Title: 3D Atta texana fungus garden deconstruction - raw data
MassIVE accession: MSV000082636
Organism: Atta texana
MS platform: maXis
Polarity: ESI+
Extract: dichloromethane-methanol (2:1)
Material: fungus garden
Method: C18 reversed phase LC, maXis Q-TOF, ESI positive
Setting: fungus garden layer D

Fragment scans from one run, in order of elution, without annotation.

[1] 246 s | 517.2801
105.0682 21
107.0826 21
119.0807 22
121.0977 41
123.0784 22
133.0970 37
135.1120 22
149.0923 23
159.1152 20
161.0934 28
161.1283 27
163.1095 37
165.0863 24
167.1044 21
173.0940 31
173.1286 36
175.1090 33
177.0856 27
183.1118 28
185.1292 20
187.1083 23
187.1447 22
191.1032 28
191.1408 21
199.1107 24
201.1246 25
203.0995 20
203.1390 20
205.1192 23
219.1387 25
233.1502 23
243.1345 25
481.2922 23
499.3022 28
515.2919 54
517.2809 100

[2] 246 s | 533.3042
109.0614 12
109.0973 13
121.0979 20
135.1139 12
139.0740 17
145.0993 11
147.1158 10
149.0937 10
151.1086 11
153.0863 13
159.1134 16
161.0938 11
161.1300 25
165.0892 18
171.1135 11
173.0914 14
175.1080 11
179.1017 11
183.1113 12
187.1081 25
187.1447 16
189.0856 13
189.1222 13
193.1184 11
203.1026 14
207.1381 12
217.1188 15
227.1430 10
231.1340 13
451.2825 12
469.2896 19
487.3060 11
515.2944 16
517.2730 13
531.2851 24
533.3093 100

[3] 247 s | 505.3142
107.0819 26
119.0814 29
121.0975 21
133.0986 29
135.0765 21
135.1143 23
145.0979 25
147.1132 28
149.0932 20
153.0885 30
157.0993 24
161.0918 28
163.1067 37
165.0881 33
171.1146 34
173.1298 32
175.1431 26
185.1303 26
187.1082 23
187.1458 29
189.1235 24
189.1605 20
191.1030 33
199.1099 22
203.1031 24
205.1195 21
221.1182 23
227.1397 26
229.1581 20
231.1351 21
255.1690 24
487.3047 32
489.2376 25
503.2539 31
503.3191 21
505.3138 100

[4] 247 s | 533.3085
109.0600 28
133.0976 25
135.1166 18
137.0597 20
145.0972 14
147.1143 16
149.0944 21
151.0742 14
161.0937 16
161.1276 15
163.1105 15
165.0870 18
167.1022 15
171.1113 14
173.0935 18
173.1282 23
175.1098 36
179.1048 20
183.1010 24
185.1329 20
187.1114 18
189.0901 19
189.1270 20
191.1022 17
191.1373 17
203.1062 26
203.1407 18
205.1194 20
265.1511 15
469.2920 23
515.2700 15
515.3035 15
517.2676 15
531.2489 32
531.2886 26
533.3040 100

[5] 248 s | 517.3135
109.0969 59
121.0989 67
133.0986 56
135.0776 49
135.1144 62
137.0924 47
145.0963 45
147.1122 69
149.0955 56
157.0968 49
159.1118 44
165.1233 48
171.1147 42
173.1293 78
175.1095 62
177.0896 50
179.1030 45
187.1078 64
189.1218 60
191.1020 46
191.1411 45
201.1252 59
213.1223 49
215.1038 49
215.1418 51
219.1349 72
227.1407 44
229.1207 54
261.1446 44
463.2823 41
481.2928 66
499.3018 61
501.2899 59
515.2625 47
515.2999 69
517.3095 100

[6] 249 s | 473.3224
107.0818 57
109.0972 70
121.0973 39
133.0990 82
135.0776 69
135.1138 60
145.0991 66
147.1147 46
149.0958 38
157.0985 40
159.1161 81
161.1276 62
163.1101 46
171.1155 41
173.0914 68
173.1295 91
175.1102 87
175.1447 43
185.1289 41
189.1268 49
195.1104 40
197.1290 47
199.1125 52
201.1252 40
201.1626 39
205.1184 48
215.1420 56
219.1331 51
231.1382 40
241.1545 40
285.1835 61
289.1422 40
301.1789 60
411.2883 48
455.3083 42
473.3250 100

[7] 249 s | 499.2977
107.0805 40
119.0805 52
121.0976 39
133.0983 89
135.0765 65
135.1148 47
145.0971 60
147.0780 56
147.1137 40
149.0923 77
151.0728 42
153.0881 58
159.1131 67
171.1142 80
173.1342 77
175.1091 44
175.1459 50
177.0891 56
179.1046 58
183.0985 48
185.1300 43
187.1050 54
189.0874 42
191.1032 46
193.1165 43
199.1100 48
203.1048 42
203.1395 70
215.1076 40
215.1437 42
229.1206 39
239.1034 39
239.1424 50
481.2899 48
483.3093 100
497.2763 65

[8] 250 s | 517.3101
95.0837 26
121.0984 31
123.0764 33
133.0985 50
135.0780 30
141.0895 26
145.0983 43
147.1149 29
149.0932 29
159.1133 63
161.0927 34
161.1286 33
173.1286 57
175.1099 51
175.1442 29
185.1274 41
187.1087 37
189.1212 33
193.1244 29
197.1286 41
201.1236 35
203.1384 43
217.1207 26
227.1028 29
227.1382 39
229.1174 29
229.1582 26
245.1493 35
257.1525 28
271.1309 27
481.2945 29
499.2891 40
501.3105 33
515.2751 37
515.2910 39
517.3069 100

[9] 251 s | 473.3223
95.0835 39
109.0969 70
121.0967 54
133.0980 62
135.0773 46
135.1138 60
145.0981 74
147.1128 48
149.0931 46
157.0982 79
161.0952 39
161.1294 38
165.0914 46
169.0969 39
171.1147 45
173.0942 48
173.1286 98
175.1098 58
175.1431 57
183.1126 50
185.1311 51
187.1105 51
187.1471 100
189.1251 62
189.1604 40
201.1238 49
203.1407 61
205.1589 41
215.1418 54
221.1497 51
231.1351 42
233.1526 39
289.1420 43
305.2108 37
437.2997 43
473.3221 76

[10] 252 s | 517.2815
107.0818 30
119.0817 33
121.0987 32
125.0923 31
133.0983 51
135.0778 42
137.0924 28
145.0955 27
147.0770 26
159.1175 37
161.0912 38
163.1089 35
165.0892 28
171.1144 55
173.1285 36
177.1247 31
185.1316 26
189.1233 35
193.1197 29
201.1235 30
203.1056 33
203.1390 26
205.1189 26
209.1184 34
215.1389 36
221.1167 26
231.1331 28
233.1174 32
233.1505 27
269.1487 26
285.1480 34
299.1579 36
311.1607 26
499.2998 32
515.2969 39
517.2786 100

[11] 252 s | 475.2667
107.0821 38
109.0986 26
121.0976 48
133.0974 53
135.0761 37
135.1142 33
137.1309 23
145.0976 39
147.0766 27
147.1145 47
149.0930 25
159.1141 42
161.1310 43
171.1131 39
173.1296 52
175.1108 26
177.0849 28
177.1241 29
183.1131 28
185.1288 32
187.1457 26
189.1245 38
189.1615 25
191.1404 28
201.1635 29
215.1036 24
215.1393 28
217.1228 28
219.1356 31
225.1645 26
227.1406 30
233.1470 25
439.2816 26
457.2953 31
473.3227 48
475.2612 100

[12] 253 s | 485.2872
109.0980 69
119.0820 58
121.0985 100
133.0993 61
135.1141 50
137.0943 53
145.0992 53
147.1134 86
149.0928 45
149.1286 54
159.1140 64
161.0941 86
165.0885 62
171.1148 61
173.0947 80
173.1306 54
175.1077 71
179.0647 43
179.1025 47
183.1088 62
185.0928 58
187.1100 57
187.1448 53
189.0878 62
189.1229 64
193.1197 58
201.1254 71
203.1403 76
205.1206 50
209.1168 62
215.1048 48
229.1187 50
231.1347 88
271.1679 45
451.3145 44
469.3197 58
